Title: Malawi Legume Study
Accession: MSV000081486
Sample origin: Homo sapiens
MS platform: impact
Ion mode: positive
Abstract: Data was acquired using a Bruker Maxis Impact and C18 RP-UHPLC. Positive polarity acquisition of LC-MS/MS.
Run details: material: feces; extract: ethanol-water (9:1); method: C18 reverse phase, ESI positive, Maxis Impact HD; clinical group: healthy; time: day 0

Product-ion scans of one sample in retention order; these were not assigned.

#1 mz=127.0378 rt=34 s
strong (>30%): 127.038
medium (5-30%): 84.959 87.007 81.039 103.975 102.973
weak (<5%): 108.041

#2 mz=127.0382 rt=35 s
strong (>30%): 127.038
medium (5-30%): 84.960 85.046 109.030 85.961 120.981
weak (<5%): 86.097 102.967

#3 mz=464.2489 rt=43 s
strong (>30%): 464.248 310.177 155.079 252.132
medium (5-30%): 127.086 272.970 147.988 195.115 403.943 462.723

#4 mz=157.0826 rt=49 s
strong (>30%): 157.084 125.003
medium (5-30%): 128.953 106.989 100.025 74.929 83.061 133.979 152.951 127.004

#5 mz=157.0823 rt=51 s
strong (>30%): 157.083
medium (5-30%): 125.002 106.991 112.976 132.973 153.954 84.083 113.983 131.976
weak (<5%): 95.062

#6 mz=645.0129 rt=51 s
strong (>30%): 645.014 602.021 112.037 126.056 375.669 489.525 492.170 529.035 320.001
medium (5-30%): 443.411

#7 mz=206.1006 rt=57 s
strong (>30%): 188.070 146.059
medium (5-30%): 189.074 118.064 144.081 170.061 143.073 159.092
weak (<5%): 132.078 117.056

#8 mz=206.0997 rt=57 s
strong (>30%): 188.070 146.060
medium (5-30%): 189.074 144.080 118.065 159.091
weak (<5%): 132.079

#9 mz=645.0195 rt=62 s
strong (>30%): 645.013 185.039 389.045 390.015 550.856 474.558 389.799 474.033 489.480 494.901

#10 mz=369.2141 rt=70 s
strong (>30%): 127.086 155.080 215.138
medium (5-30%): 298.979 252.154 228.973 252.127 331.272 128.088 329.093

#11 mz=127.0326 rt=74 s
strong (>30%): 84.959 81.038 102.969 120.978
medium (5-30%): 105.016 102.951

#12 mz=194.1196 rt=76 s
strong (>30%): 194.118
medium (5-30%): 135.044 178.977 118.031 76.969 144.065 171.010 109.961 147.083 151.108

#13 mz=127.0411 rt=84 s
strong (>30%): 127.038
medium (5-30%): 84.960 92.008 116.029
weak (<5%): 102.975 86.961

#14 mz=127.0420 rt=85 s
strong (>30%): 84.960
medium (5-30%): 102.971 101.059 116.005 100.993 98.015 111.041

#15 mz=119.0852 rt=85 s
strong (>30%): 105.018 96.990

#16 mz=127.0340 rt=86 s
strong (>30%): 84.960 102.970
medium (5-30%): 120.974 104.974 115.030 84.047 99.043 114.966

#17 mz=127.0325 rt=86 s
strong (>30%): 84.959 120.981
medium (5-30%): 102.970 101.059 104.975 109.060 97.063

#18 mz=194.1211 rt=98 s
strong (>30%): 135.045 170.978
medium (5-30%): 170.104 177.999 167.979 183.197 155.003 146.939 163.927 191.891

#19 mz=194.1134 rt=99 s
strong (>30%): 194.117
medium (5-30%): 135.042 170.958 136.044 177.021 165.991 190.968 112.987 138.063 148.975

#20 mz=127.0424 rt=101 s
strong (>30%): 84.960
medium (5-30%): 116.973

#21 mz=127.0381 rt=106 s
strong (>30%): 127.038 84.959
weak (<5%): 108.029 116.002 113.962

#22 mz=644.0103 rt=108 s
strong (>30%): 644.011
medium (5-30%): 640.997 435.326 603.073 564.234 365.896 519.132 214.910 524.945 366.835

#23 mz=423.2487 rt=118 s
strong (>30%): 213.127 310.171 308.203 211.137 290.949 253.131 179.013 237.032 356.996 219.027

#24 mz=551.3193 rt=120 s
strong (>30%): 551.317
medium (5-30%): 438.231 226.118 341.184 439.239 211.144 431.855 183.148 351.838 495.058

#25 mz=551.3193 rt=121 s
strong (>30%): 551.318
medium (5-30%): 438.233 226.117 341.183 183.148 439.244 211.144 227.103 212.149 436.256

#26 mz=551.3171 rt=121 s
strong (>30%): 551.318 438.234
medium (5-30%): 341.184 436.252 226.119 439.242 211.141 324.161 183.152 98.059

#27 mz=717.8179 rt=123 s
strong (>30%): 138.054 366.133 168.061 204.087
medium (5-30%): 186.075 704.366 230.120 169.133 367.139 366.100

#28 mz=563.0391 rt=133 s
strong (>30%): 293.014
medium (5-30%): 294.016 311.023 295.009 271.030
weak (<5%): 363.010

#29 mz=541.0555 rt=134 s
strong (>30%): 271.032 156.011
medium (5-30%): 272.031 273.030
weak (<5%): 157.013

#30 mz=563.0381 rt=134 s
strong (>30%): 293.013
medium (5-30%): 294.014 295.009 271.033 156.011 311.024
weak (<5%): 344.998 363.019

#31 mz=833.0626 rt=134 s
strong (>30%): 293.013
medium (5-30%): 563.038 311.022 294.016 295.012 565.038 564.041

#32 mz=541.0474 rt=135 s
strong (>30%): 271.034 156.012
medium (5-30%): 273.023 272.032 290.017 313.982 272.006 214.990 390.036 422.098

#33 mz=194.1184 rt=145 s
strong (>30%): 194.115 135.042
medium (5-30%): 165.113 151.080 166.982 172.950 140.985 154.941 181.025 142.980

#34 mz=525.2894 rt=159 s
strong (>30%): 525.288
medium (5-30%): 522.340 523.327 312.194 409.252 281.023 338.074 183.149
weak (<5%): 456.485 409.785

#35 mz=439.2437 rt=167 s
strong (>30%): 292.200 147.044 439.239 204.098
medium (5-30%): 274.188 203.121 293.206 119.051 148.041 292.098

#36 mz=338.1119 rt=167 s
strong (>30%): 281.043 331.215 279.920 119.082 204.807 100.113 238.956 147.040 160.026 195.075

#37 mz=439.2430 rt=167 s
strong (>30%): 292.202 147.045 204.101 439.241 275.177
medium (5-30%): 367.161 293.201 119.047 274.176 318.181

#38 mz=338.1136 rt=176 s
strong (>30%): 274.053 255.918 182.934 209.046 325.959 157.009 249.036 174.045 198.952 290.996

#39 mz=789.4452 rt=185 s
strong (>30%): 789.448
medium (5-30%): 655.336 169.040 672.534 766.514 267.105 654.050 785.476 619.013 633.242

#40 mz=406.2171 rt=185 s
strong (>30%): 406.218
medium (5-30%): 403.714 340.267 339.224 210.120 238.097 306.072 201.043 321.015 222.895

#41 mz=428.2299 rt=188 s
strong (>30%): 428.229
medium (5-30%): 426.226 422.814 294.005 282.928 247.089 277.098 280.106 417.241 129.098

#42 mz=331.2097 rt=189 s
strong (>30%): 331.208
medium (5-30%): 329.193 149.060
weak (<5%): 308.968 147.009 247.256 283.150 305.668 123.054 248.063

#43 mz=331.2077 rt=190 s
strong (>30%): 331.208
medium (5-30%): 329.189 149.058
weak (<5%): 299.971 302.963 153.097 320.964 118.093 251.060 315.149

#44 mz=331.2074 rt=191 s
strong (>30%): 331.208
medium (5-30%): 149.060
weak (<5%): 329.192 288.993 292.975 312.854 261.007 181.017 278.942 213.081

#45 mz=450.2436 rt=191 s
strong (>30%): 450.244
medium (5-30%): 447.743 255.888 166.092 232.131 447.230 355.199 408.992
weak (<5%): 398.868 439.227

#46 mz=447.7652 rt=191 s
strong (>30%): 89.060 133.085 359.257 326.134 302.996 430.993 236.041 352.966 401.917 188.114

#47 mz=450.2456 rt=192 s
strong (>30%): 450.245
medium (5-30%): 447.237 298.166 445.155 432.208 408.073 144.067 323.246 234.961 398.325

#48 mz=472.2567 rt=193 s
strong (>30%): 472.262
medium (5-30%): 469.252 469.772 131.073 279.277 308.904 426.424 378.199 470.253 144.075

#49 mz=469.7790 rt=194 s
strong (>30%): 210.116 89.058 166.088 188.108 462.277 141.937 156.060 358.064 458.812 318.387

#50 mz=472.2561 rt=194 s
strong (>30%): 472.256
medium (5-30%): 232.129 469.249 469.757 188.104 298.161 210.125 133.088 313.128 461.260

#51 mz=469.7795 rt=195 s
strong (>30%): 461.284 401.971 233.074 210.113 166.088 267.988 185.041 430.101 133.085 330.384

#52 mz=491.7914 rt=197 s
strong (>30%): 483.276 144.079 483.784 133.088 188.096 455.992 89.060 408.960 196.948 232.129

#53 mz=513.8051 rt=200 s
strong (>30%): 89.059 232.138 461.777 281.970 210.117 441.872 430.070 250.971 342.202 210.096

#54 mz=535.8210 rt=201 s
strong (>30%): 89.061 527.795 535.823 397.214 527.297 487.543 133.091 467.025 254.137 277.099

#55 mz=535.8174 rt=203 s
strong (>30%): 133.088 298.174 334.854 527.810 166.090 194.953 273.923 222.155 177.110 353.268

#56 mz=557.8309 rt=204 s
strong (>30%): 89.059 549.821 177.114 307.002 210.114 136.922 258.936 318.260 278.980 274.180

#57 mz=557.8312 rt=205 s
strong (>30%): 89.060 557.827 430.216 467.286 178.135 124.081 327.088 503.283 549.315 144.071

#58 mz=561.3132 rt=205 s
strong (>30%): 561.315 558.337 89.064 393.931 559.798
medium (5-30%): 434.983 516.349 133.083 441.918 271.010

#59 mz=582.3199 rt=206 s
strong (>30%): 582.324
medium (5-30%): 133.084 89.059 571.333 254.136 166.093 579.841 210.117 412.681
weak (<5%): 392.716

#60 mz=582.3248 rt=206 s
strong (>30%): 582.325
medium (5-30%): 579.844 580.342 571.331 579.308 232.128 571.831 133.086 298.172 166.088

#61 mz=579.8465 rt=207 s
strong (>30%): 89.060 133.084 222.144 571.313 568.856 541.409 489.691 224.911 452.699 502.324

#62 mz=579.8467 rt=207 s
strong (>30%): 89.059 426.898 536.988 133.087 336.916 462.733 555.439 364.033 420.204 102.065

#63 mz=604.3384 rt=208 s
strong (>30%): 604.336
medium (5-30%): 601.851 601.328 133.086 602.354 177.112 144.079 593.840 593.353 235.110

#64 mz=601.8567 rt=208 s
strong (>30%): 601.862 133.087
medium (5-30%): 201.106 578.100 463.107 548.580 198.864 405.396 170.965 476.573

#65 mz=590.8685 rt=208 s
strong (>30%): 343.167 133.085 89.061 344.168
medium (5-30%): 177.110 188.103 210.112 124.078 265.163 283.149

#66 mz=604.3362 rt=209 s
strong (>30%): 604.337
medium (5-30%): 593.852 133.087 601.326 602.369 254.143 593.343 451.964 89.060 188.093

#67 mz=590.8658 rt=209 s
strong (>30%): 343.165
medium (5-30%): 344.173 133.086 254.142 221.136 225.137 89.057 177.110 404.259 436.661

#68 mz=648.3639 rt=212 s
strong (>30%): 648.367
medium (5-30%): 645.881 232.130 646.393 144.076 637.377 418.082 254.137 398.001 441.537

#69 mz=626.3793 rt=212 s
strong (>30%): 623.034
medium (5-30%): 177.109 89.057 133.087 221.137 623.869 624.019 117.092 392.957 133.069

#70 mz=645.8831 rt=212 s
strong (>30%): 645.876 133.084 643.997 210.111 638.372
medium (5-30%): 637.382 637.879 500.978 524.280 166.087

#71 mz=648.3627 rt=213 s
strong (>30%): 648.364
medium (5-30%): 645.883 166.094 255.201 133.083 337.102 221.146 637.379 465.567 232.131

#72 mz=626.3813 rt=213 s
strong (>30%): 623.035 199.126 624.030
medium (5-30%): 622.979 623.880 133.087 243.156 245.934 622.903 399.133

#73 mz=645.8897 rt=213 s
strong (>30%): 644.012 177.110 637.378 422.158 118.092 642.344 154.032 643.965
medium (5-30%): 166.089 428.845

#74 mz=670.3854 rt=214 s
strong (>30%): 670.382
medium (5-30%): 668.408 667.906 133.086 667.370 166.090 296.027 523.830 545.007 257.078

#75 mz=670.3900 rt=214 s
strong (>30%): 670.387 668.405
medium (5-30%): 667.932 530.456 141.995 276.933 307.068 659.401 667.385 481.070

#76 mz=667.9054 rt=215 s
strong (>30%): 89.060 659.909 659.391 188.109 480.574 133.085 532.024 168.038 379.391 567.435

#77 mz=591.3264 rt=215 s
strong (>30%): 343.170 591.327
medium (5-30%): 344.176 466.236 467.243 344.137 444.133 544.383
weak (<5%): 446.124 225.135

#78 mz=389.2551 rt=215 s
strong (>30%): 389.255
medium (5-30%): 387.238 324.652 335.906 93.074 134.025 185.101 285.135 303.194 140.987

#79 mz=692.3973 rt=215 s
strong (>30%): 692.397 689.921
medium (5-30%): 681.428 690.427 89.056 681.913 166.088 499.928 175.104 87.037

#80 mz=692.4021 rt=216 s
strong (>30%): 692.395
medium (5-30%): 689.916 572.960 681.411 177.118 133.086 235.073 627.590 689.389 374.211

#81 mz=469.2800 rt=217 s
strong (>30%): 133.087 89.060 210.115 144.080
medium (5-30%): 199.123 467.258 188.104 177.113 175.094 413.274

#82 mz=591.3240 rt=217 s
strong (>30%): 343.167 591.323 344.174
medium (5-30%): 466.238 337.104 269.130 164.074 545.028 279.210 339.144

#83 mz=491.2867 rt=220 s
strong (>30%): 133.085 89.060 177.111 102.067 124.079
medium (5-30%): 221.140 232.130 166.089 178.115 146.091

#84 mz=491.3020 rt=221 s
strong (>30%): 133.085 177.112 89.059 155.099 124.080
medium (5-30%): 102.067 80.056 146.094 283.175 90.063

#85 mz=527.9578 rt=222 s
strong (>30%): 527.954 525.954
medium (5-30%): 526.285 89.058 166.091 133.091 276.157 197.080 516.556 177.110

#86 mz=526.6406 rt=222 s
strong (>30%): 166.092 133.086 232.131 177.112 210.111 520.966 323.855 235.793 461.845
medium (5-30%): 188.101

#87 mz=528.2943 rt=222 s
strong (>30%): 528.290 525.956
medium (5-30%): 89.058 177.112 133.085 526.627 526.283 166.090 144.075 254.135

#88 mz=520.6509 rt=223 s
strong (>30%): 133.086 177.113 89.059
medium (5-30%): 146.094 124.081 102.067 199.128 221.141 155.100 80.057

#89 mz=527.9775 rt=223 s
strong (>30%): 133.085 89.059
medium (5-30%): 221.134 124.080 177.114 144.073 199.122 155.097 232.121 188.102

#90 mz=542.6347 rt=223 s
strong (>30%): 542.630 540.962 166.089 89.058 535.305 540.643 177.111
medium (5-30%): 254.141 535.992 132.874

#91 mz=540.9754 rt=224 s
strong (>30%): 133.088 89.059 232.131 251.079 166.084 460.488 102.070 516.968 233.787 440.306

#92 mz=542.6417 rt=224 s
strong (>30%): 542.637 89.059 133.084 124.080 221.140
medium (5-30%): 177.113 540.629 144.070 540.959 232.129

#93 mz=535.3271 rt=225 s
strong (>30%): 89.058 133.085 177.111 155.098 413.265 102.069 243.153
medium (5-30%): 484.246 117.089 462.259

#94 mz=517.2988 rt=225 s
strong (>30%): 462.265 337.251 480.277
medium (5-30%): 463.267 126.022 498.288 319.241 481.279 227.142 208.062

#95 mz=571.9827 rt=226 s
strong (>30%): 571.983
medium (5-30%): 177.110 89.058 570.311 569.977 570.225 232.131 188.102 554.224 133.085

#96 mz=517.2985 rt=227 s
strong (>30%): 462.264
medium (5-30%): 337.250 463.268 480.274 126.021 199.146 319.238 498.282 227.142 464.270

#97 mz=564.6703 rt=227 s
strong (>30%): 89.058 133.085 177.111 146.095 80.054
medium (5-30%): 155.095 102.067 199.127 265.166 190.120

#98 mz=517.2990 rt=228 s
strong (>30%): 462.263
medium (5-30%): 337.249 463.266 480.272 126.020 498.283 227.141 481.275 208.063 464.266

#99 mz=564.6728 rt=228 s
strong (>30%): 133.086 177.110 89.058 221.136 199.124 155.096
medium (5-30%): 102.068 562.261 131.067 124.080

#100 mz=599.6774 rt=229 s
strong (>30%): 133.084 177.111 210.113 89.058 144.077 594.677 532.489
medium (5-30%): 134.089 188.104 102.065
